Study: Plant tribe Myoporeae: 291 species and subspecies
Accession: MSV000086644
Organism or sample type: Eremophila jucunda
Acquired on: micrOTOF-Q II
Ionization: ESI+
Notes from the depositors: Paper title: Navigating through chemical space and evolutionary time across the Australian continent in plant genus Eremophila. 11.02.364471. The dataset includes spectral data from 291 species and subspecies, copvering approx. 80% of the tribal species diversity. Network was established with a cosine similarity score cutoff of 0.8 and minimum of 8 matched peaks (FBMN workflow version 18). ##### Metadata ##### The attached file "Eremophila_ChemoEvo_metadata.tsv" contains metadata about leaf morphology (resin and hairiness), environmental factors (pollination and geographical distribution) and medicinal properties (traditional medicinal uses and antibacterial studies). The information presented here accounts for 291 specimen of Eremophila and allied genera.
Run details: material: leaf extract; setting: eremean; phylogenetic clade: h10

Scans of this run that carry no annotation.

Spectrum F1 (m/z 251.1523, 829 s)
67.054 = 3
69.036 = 2
81.070 = 5
83.049 = 21
84.052 = 3
85.063 = 4
93.072 = 3
95.013 = 100
96.015 = 6
119.083 = 6
121.102 = 5
145.067 = 2
147.080 = 15
148.087 = 2
151.077 = 4

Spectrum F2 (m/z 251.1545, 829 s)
79.054 = 2
81.071 = 3
83.048 = 16
85.065 = 6
93.068 = 2
95.013 = 100
95.088 = 2
96.015 = 6
119.086 = 2
129.072 = 4
147.081 = 11
148.084 = 3
151.075 = 5

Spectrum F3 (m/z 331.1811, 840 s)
67.053 = 20
83.084 = 8
95.089 = 7
109.100 = 100
110.106 = 9
177.053 = 6
187.075 = 10
193.085 = 7
205.086 = 18
217.085 = 6
228.075 = 6
229.082 = 7
231.088 = 6
239.114 = 7
243.100 = 9
267.169 = 7
313.177 = 9
331.181 = 14

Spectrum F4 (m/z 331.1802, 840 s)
67.053 = 21
69.072 = 6
81.069 = 16
109.102 = 100
110.106 = 10
159.084 = 8
171.081 = 6
185.098 = 8
187.076 = 14
193.099 = 8
205.085 = 23
217.084 = 14
225.099 = 7
229.091 = 18
230.090 = 7
243.108 = 9
301.197 = 6
313.179 = 17

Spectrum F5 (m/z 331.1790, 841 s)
67.053 = 11
81.070 = 9
93.065 = 6
95.086 = 6
109.101 = 100
110.104 = 8
159.082 = 10
187.075 = 11
205.086 = 12
211.070 = 6
217.085 = 7
228.077 = 8
229.087 = 14
231.103 = 8
243.098 = 8
243.140 = 6
313.186 = 17
314.185 = 6

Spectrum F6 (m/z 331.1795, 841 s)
67.054 = 16
81.072 = 8
95.084 = 12
109.102 = 100
110.103 = 11
153.049 = 5
187.074 = 9
205.089 = 14
211.108 = 5
217.084 = 6
225.095 = 6
228.082 = 8
229.082 = 14
243.105 = 10
244.106 = 5
245.112 = 5
261.122 = 5
313.178 = 11

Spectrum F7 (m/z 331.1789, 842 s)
67.055 = 14
83.085 = 8
95.085 = 5
109.101 = 100
110.106 = 10
159.081 = 7
199.076 = 5
205.088 = 13
206.085 = 5
211.112 = 5
212.111 = 6
223.104 = 5
229.090 = 12
243.105 = 5
247.103 = 5
248.113 = 5
261.112 = 6
313.179 = 15

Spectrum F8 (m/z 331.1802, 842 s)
67.055 = 14
81.068 = 9
109.102 = 100
110.101 = 11
187.079 = 10
201.093 = 5
205.085 = 16
213.088 = 9
217.085 = 8
223.092 = 5
228.072 = 8
229.088 = 13
230.088 = 5
231.126 = 6
243.107 = 8
285.185 = 5
298.158 = 6
313.183 = 16

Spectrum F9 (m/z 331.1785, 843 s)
67.052 = 18
69.070 = 4
81.070 = 6
83.085 = 7
109.101 = 100
110.102 = 5
159.085 = 6
187.075 = 11
193.096 = 5
201.096 = 5
205.081 = 12
211.112 = 4
217.084 = 7
225.099 = 7
229.096 = 5
230.088 = 5
231.101 = 7
313.176 = 15

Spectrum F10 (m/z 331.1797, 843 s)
67.055 = 17
81.071 = 11
93.069 = 9
109.102 = 100
110.104 = 20
159.076 = 10
177.091 = 12
187.073 = 19
201.091 = 9
205.084 = 27
228.075 = 10
229.086 = 12
230.091 = 12
231.099 = 9
243.103 = 15
261.117 = 13
298.157 = 8
313.182 = 18

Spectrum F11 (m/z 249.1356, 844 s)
79.054 = 5
81.069 = 5
83.049 = 41
84.052 = 4
91.056 = 5
93.069 = 5
95.013 = 100
95.115 = 3
96.012 = 6
105.073 = 3
109.059 = 3
117.069 = 3
119.085 = 9
121.102 = 6
125.062 = 4
129.073 = 6
147.081 = 24
148.083 = 4

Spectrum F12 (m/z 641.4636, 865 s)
95.085 = 16
123.113 = 11
137.139 = 8
149.132 = 17
161.138 = 7
175.154 = 6
179.109 = 8
193.124 = 10
201.161 = 7
207.138 = 12
221.154 = 7
247.167 = 18
257.227 = 99
258.224 = 19
285.218 = 21
286.227 = 8
303.232 = 100
304.232 = 17

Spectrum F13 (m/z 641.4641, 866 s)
95.086 = 12
109.101 = 9
123.119 = 17
139.074 = 11
163.150 = 8
165.091 = 9
179.106 = 10
193.121 = 8
201.158 = 11
207.134 = 7
221.152 = 10
247.168 = 23
257.226 = 100
258.231 = 15
267.213 = 11
285.220 = 28
303.233 = 60
304.234 = 11

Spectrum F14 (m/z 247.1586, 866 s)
79.053 = 4
81.070 = 5
83.049 = 49
91.057 = 7
93.065 = 7
95.012 = 100
97.073 = 5
117.065 = 4
119.088 = 9
121.101 = 12
131.084 = 4
145.101 = 7
147.082 = 25
148.125 = 5
201.167 = 5
202.160 = 5

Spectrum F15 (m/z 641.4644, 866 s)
95.085 = 18
109.101 = 16
135.120 = 10
161.123 = 10
167.100 = 9
175.146 = 11
179.107 = 13
193.118 = 11
207.139 = 13
208.141 = 9
221.154 = 10
247.172 = 12
257.225 = 100
258.229 = 29
267.215 = 9
285.224 = 28
303.233 = 81
304.243 = 19

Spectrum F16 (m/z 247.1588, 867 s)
79.054 = 6
83.049 = 60
91.055 = 7
93.071 = 9
95.013 = 100
103.055 = 4
119.085 = 10
121.100 = 9
145.104 = 8
147.080 = 22
159.111 = 6
165.088 = 5
175.066 = 5
180.123 = 4
201.158 = 7

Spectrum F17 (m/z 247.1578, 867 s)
81.066 = 5
83.049 = 35
91.056 = 6
93.070 = 10
95.013 = 100
97.066 = 4
105.069 = 7
107.054 = 6
119.087 = 8
121.106 = 8
125.055 = 4
129.075 = 4
137.107 = 5
147.082 = 22
156.059 = 4
201.157 = 7
201.226 = 4

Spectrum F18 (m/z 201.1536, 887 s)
81.067 = 7
91.057 = 8
105.070 = 38
128.062 = 5
130.075 = 17
131.086 = 14
143.082 = 8
144.092 = 8
145.100 = 100
159.116 = 21
160.082 = 6
160.125 = 7

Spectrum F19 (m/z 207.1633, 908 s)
67.056 = 6
69.068 = 20
81.070 = 33
83.049 = 32
91.055 = 14
93.075 = 6
95.085 = 25
97.064 = 7
105.069 = 21
107.086 = 8
109.065 = 9
109.098 = 7
119.086 = 8
123.080 = 100
124.083 = 7
133.102 = 12
147.117 = 15
151.112 = 9

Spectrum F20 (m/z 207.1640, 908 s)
69.070 = 11
79.055 = 9
81.071 = 22
83.049 = 24
91.054 = 11
93.069 = 14
95.086 = 49
97.064 = 6
105.070 = 24
107.085 = 17
109.063 = 12
111.083 = 6
119.085 = 15
121.099 = 9
123.080 = 100
133.101 = 9
147.119 = 21
151.109 = 6

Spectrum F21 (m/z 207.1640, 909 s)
69.069 = 24
79.058 = 9
81.070 = 14
83.049 = 28
91.052 = 25
93.068 = 13
95.084 = 24
105.069 = 19
107.084 = 11
109.066 = 10
119.081 = 14
123.078 = 100
124.084 = 17
131.080 = 9
133.103 = 7
147.116 = 12
151.106 = 14
207.168 = 8

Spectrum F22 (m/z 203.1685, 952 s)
67.054 = 25
69.070 = 15
79.054 = 23
81.069 = 36
91.054 = 40
93.071 = 20
95.085 = 35
105.069 = 100
107.085 = 19
109.100 = 15
117.069 = 14
119.084 = 61
121.100 = 13
131.080 = 9
133.101 = 51
145.102 = 11
147.116 = 60
161.133 = 14

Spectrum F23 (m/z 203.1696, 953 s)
67.053 = 23
79.054 = 21
81.070 = 30
91.054 = 30
93.069 = 23
95.086 = 18
105.070 = 100
107.087 = 12
109.101 = 23
119.086 = 43
120.088 = 8
121.100 = 13
131.085 = 11
133.101 = 35
145.100 = 14
147.117 = 52
148.120 = 10
161.133 = 15

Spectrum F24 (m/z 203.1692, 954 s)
67.055 = 15
69.069 = 14
79.055 = 20
81.069 = 31
91.054 = 41
93.069 = 22
95.086 = 31
105.070 = 100
106.072 = 8
107.087 = 18
109.102 = 20
119.085 = 58
121.101 = 12
133.101 = 43
145.101 = 13
147.117 = 54
160.120 = 8
161.132 = 16

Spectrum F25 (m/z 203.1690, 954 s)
67.054 = 15
69.070 = 9
79.054 = 14
81.069 = 28
91.054 = 47
93.069 = 20
95.086 = 32
105.070 = 100
106.072 = 9
107.085 = 17
109.100 = 17
119.086 = 49
121.101 = 10
131.085 = 8
133.101 = 39
145.101 = 8
147.117 = 51
161.132 = 14

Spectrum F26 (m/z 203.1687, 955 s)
67.054 = 22
69.070 = 12
79.054 = 17
81.070 = 25
91.055 = 45
93.070 = 25
95.086 = 23
105.070 = 100
106.074 = 8
107.086 = 17
109.102 = 17
119.085 = 54
121.101 = 10
131.085 = 10
133.101 = 37
145.101 = 12
147.116 = 55
161.131 = 18

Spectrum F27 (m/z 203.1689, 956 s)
67.054 = 14
69.069 = 9
79.054 = 16
81.070 = 26
91.054 = 41
93.070 = 20
95.085 = 27
105.070 = 100
106.073 = 8
107.086 = 14
109.102 = 18
119.086 = 53
121.100 = 13
133.100 = 38
145.101 = 11
147.116 = 51
148.120 = 7
161.131 = 14

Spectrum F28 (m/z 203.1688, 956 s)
67.054 = 15
69.070 = 10
79.054 = 14
81.070 = 26
91.054 = 42
93.070 = 22
95.086 = 22
105.070 = 100
106.073 = 8
107.086 = 15
109.101 = 15
119.085 = 50
121.102 = 13
131.086 = 9
133.101 = 42
145.101 = 12
147.116 = 56
161.133 = 16

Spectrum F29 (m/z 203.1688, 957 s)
67.054 = 17
69.069 = 13
79.054 = 16
81.069 = 27
91.054 = 42
93.070 = 18
95.085 = 28
105.070 = 100
106.073 = 7
107.085 = 14
109.101 = 16
117.069 = 7
119.085 = 48
121.101 = 11
133.101 = 43
145.101 = 10
147.116 = 53
161.132 = 14

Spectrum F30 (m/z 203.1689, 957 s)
67.054 = 18
69.070 = 11
79.054 = 18
81.070 = 29
91.055 = 37
93.070 = 22
95.086 = 27
105.070 = 100
106.075 = 9
107.085 = 16
109.101 = 15
119.085 = 54
121.100 = 11
131.086 = 9
133.101 = 38
145.102 = 9
147.117 = 52
161.132 = 15

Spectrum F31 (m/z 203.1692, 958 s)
67.054 = 15
69.070 = 11
79.054 = 18
81.070 = 24
91.055 = 41
93.070 = 17
95.086 = 27
105.070 = 100
106.073 = 9
107.086 = 16
109.101 = 18
119.085 = 53
121.101 = 11
133.101 = 43
145.101 = 11
147.117 = 51
148.119 = 7
161.133 = 13

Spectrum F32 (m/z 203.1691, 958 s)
67.055 = 17
69.069 = 10
79.054 = 14
81.069 = 23
91.054 = 41
93.070 = 20
95.086 = 28
105.070 = 100
106.074 = 7
107.086 = 16
109.102 = 17
119.086 = 50
121.101 = 11
131.085 = 9
133.101 = 40
145.102 = 12
147.117 = 52
161.133 = 15

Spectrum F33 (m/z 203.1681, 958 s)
67.054 = 16
69.069 = 10
79.054 = 15
81.070 = 23
91.055 = 34
93.070 = 19
95.085 = 30
105.070 = 100
106.073 = 7
107.085 = 17
109.102 = 17
119.086 = 46
121.102 = 9
131.085 = 8
133.101 = 36
145.102 = 10
147.117 = 51
161.133 = 14

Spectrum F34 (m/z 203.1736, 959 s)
67.055 = 17
69.069 = 10
79.054 = 17
81.070 = 25
91.054 = 43
93.070 = 22
95.085 = 24
105.070 = 100
106.074 = 8
107.085 = 14
109.101 = 17
119.085 = 54
121.101 = 12
131.086 = 8
133.101 = 39
145.101 = 11
147.116 = 52
161.131 = 14

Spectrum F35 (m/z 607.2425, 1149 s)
529.217 = 83
547.237 = 100
548.252 = 80
579.269 = 86
597.847 = 78

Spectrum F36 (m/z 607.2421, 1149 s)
547.263 = 68
579.258 = 100

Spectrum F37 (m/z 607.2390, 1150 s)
233.613 = 100
547.228 = 77

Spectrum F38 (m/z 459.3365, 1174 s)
83.084 = 6
95.083 = 11
123.113 = 5
149.129 = 7
165.092 = 100
166.101 = 16
177.091 = 8
189.093 = 7
191.176 = 6
203.113 = 8
204.112 = 8
205.122 = 28
221.251 = 5
311.195 = 13
329.210 = 12
413.295 = 6
441.336 = 9
442.328 = 8

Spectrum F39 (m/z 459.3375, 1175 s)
95.085 = 11
97.101 = 4
111.138 = 4
139.112 = 7
149.095 = 8
149.131 = 4
165.090 = 100
166.093 = 15
177.132 = 7
189.090 = 6
203.105 = 18
204.105 = 8
205.117 = 27
311.207 = 8
329.230 = 8
423.317 = 6
441.344 = 10
442.340 = 4

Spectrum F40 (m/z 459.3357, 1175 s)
67.051 = 4
69.070 = 5
95.085 = 18
111.115 = 6
151.075 = 4
165.091 = 100
166.093 = 10
177.079 = 5
177.157 = 4
199.114 = 5
203.108 = 16
205.122 = 21
223.200 = 4
283.201 = 4
329.217 = 15
330.212 = 5
441.330 = 8
441.399 = 5

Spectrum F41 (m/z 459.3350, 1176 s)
83.087 = 3
93.070 = 4
95.086 = 16
105.087 = 5
107.090 = 5
111.116 = 6
165.091 = 100
166.096 = 8
166.129 = 4
177.124 = 11
201.078 = 4
203.107 = 13
205.121 = 26
273.218 = 4
329.209 = 8
413.341 = 4
441.326 = 9
459.330 = 4

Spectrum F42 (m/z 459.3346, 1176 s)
67.054 = 5
69.069 = 5
83.086 = 4
95.084 = 15
109.103 = 6
111.117 = 4
123.115 = 5
135.117 = 4
149.093 = 5
149.132 = 5
165.091 = 100
166.094 = 7
191.102 = 8
203.111 = 12
205.121 = 16
311.195 = 4
329.209 = 9
441.335 = 5

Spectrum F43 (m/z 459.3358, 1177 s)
69.068 = 4
81.071 = 6
95.086 = 15
123.117 = 4
135.120 = 5
137.127 = 4
149.129 = 4
165.091 = 100
166.093 = 15
177.110 = 4
191.102 = 6
203.106 = 20
203.170 = 5
205.124 = 17
217.117 = 6
311.199 = 4
329.215 = 9
441.337 = 9

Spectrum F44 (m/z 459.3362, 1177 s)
69.070 = 5
73.059 = 4
95.088 = 9
121.096 = 4
137.095 = 4
137.147 = 4
149.129 = 5
163.111 = 4
165.090 = 100
166.100 = 5
177.097 = 4
191.101 = 4
203.108 = 17
205.120 = 16
231.165 = 5
329.207 = 13
441.323 = 11
442.350 = 4

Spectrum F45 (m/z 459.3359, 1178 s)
81.070 = 9
83.088 = 6
95.087 = 10
139.116 = 6
149.097 = 7
155.145 = 8
165.091 = 100
165.152 = 6
166.098 = 15
177.116 = 7
191.107 = 7
203.109 = 20
205.123 = 25
206.127 = 6
231.138 = 7
329.205 = 21
330.215 = 8
441.330 = 12

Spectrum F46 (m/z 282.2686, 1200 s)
69.069 = 84
71.085 = 48
79.052 = 21
81.069 = 33
83.085 = 100
85.100 = 22
86.059 = 24
93.070 = 24
95.086 = 31
97.102 = 51
100.075 = 53
107.084 = 25
109.103 = 22
111.079 = 37
111.116 = 23
114.088 = 21
125.096 = 21
135.117 = 23

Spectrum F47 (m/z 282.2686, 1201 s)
67.055 = 14
69.069 = 80
71.084 = 27
79.055 = 16
81.070 = 33
83.085 = 100
85.101 = 18
86.060 = 27
95.085 = 24
97.066 = 21
97.101 = 61
100.074 = 49
111.079 = 22
111.114 = 21
114.093 = 19
121.102 = 17
125.096 = 13
135.116 = 20

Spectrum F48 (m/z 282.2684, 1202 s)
67.053 = 15
69.070 = 100
71.086 = 36
81.069 = 37
83.085 = 90
85.101 = 17
86.059 = 28
95.085 = 38
97.064 = 40
97.101 = 68
100.077 = 25
107.082 = 24
109.098 = 18
111.080 = 17
111.114 = 20
114.091 = 25
125.099 = 14
135.116 = 16

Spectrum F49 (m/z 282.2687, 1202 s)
67.054 = 11
69.070 = 97
71.086 = 36
81.070 = 31
83.085 = 100
85.102 = 13
93.068 = 21
95.086 = 31
97.064 = 41
97.100 = 71
100.075 = 40
107.085 = 26
109.100 = 24
111.080 = 18
111.115 = 27
114.094 = 23
121.099 = 24
135.118 = 34

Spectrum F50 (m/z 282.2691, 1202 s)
67.054 = 26
69.070 = 85
71.085 = 37
81.069 = 43
83.086 = 100
85.101 = 20
93.069 = 23
95.085 = 45
97.064 = 28
97.103 = 66
100.075 = 44
107.085 = 30
109.100 = 32
111.082 = 31
114.090 = 46
121.101 = 31
135.121 = 21
149.131 = 19

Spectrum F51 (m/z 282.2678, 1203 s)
67.052 = 20
69.070 = 87
71.087 = 20
81.071 = 33
83.085 = 100
85.098 = 20
93.068 = 22
95.085 = 27
97.065 = 19
97.101 = 78
100.075 = 38
109.099 = 19
111.080 = 23
111.115 = 28
114.092 = 24
121.099 = 17
125.093 = 17
135.115 = 19

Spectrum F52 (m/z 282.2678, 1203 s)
69.069 = 100
71.084 = 35
79.053 = 21
81.068 = 43
83.085 = 94
86.063 = 19
93.070 = 14
95.084 = 51
97.063 = 34
97.101 = 86
100.074 = 31
109.102 = 28
111.081 = 22
111.116 = 18
114.090 = 36
121.100 = 38
128.108 = 18
149.129 = 22

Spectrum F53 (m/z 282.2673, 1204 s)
67.055 = 17
69.069 = 81
71.085 = 30
81.069 = 37
83.085 = 100
86.061 = 14
93.069 = 27
95.085 = 35
97.066 = 21
97.101 = 59
100.075 = 24
107.085 = 15
109.104 = 12
111.078 = 20
111.117 = 15
114.092 = 20
121.100 = 19
135.115 = 13

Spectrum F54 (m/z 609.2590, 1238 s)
531.233 = 27
591.280 = 100
591.347 = 40
592.249 = 36
592.393 = 26
593.297 = 28

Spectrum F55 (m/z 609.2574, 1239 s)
577.197 = 4
591.267 = 18
592.256 = 4
609.266 = 100

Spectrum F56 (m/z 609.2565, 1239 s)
591.254 = 100
592.253 = 68

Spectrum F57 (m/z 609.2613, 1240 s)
559.319 = 3
591.256 = 11
592.267 = 4
592.347 = 3
593.251 = 4
609.264 = 100

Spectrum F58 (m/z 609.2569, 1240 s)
217.127 = 27
536.251 = 32
550.261 = 21
591.268 = 100
592.261 = 41
592.398 = 21

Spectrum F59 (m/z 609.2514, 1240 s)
344.210 = 54
531.246 = 50
591.245 = 100
591.372 = 57
592.254 = 66

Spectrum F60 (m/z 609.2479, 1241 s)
531.282 = 23
591.267 = 100
592.223 = 29
592.276 = 28
592.335 = 22
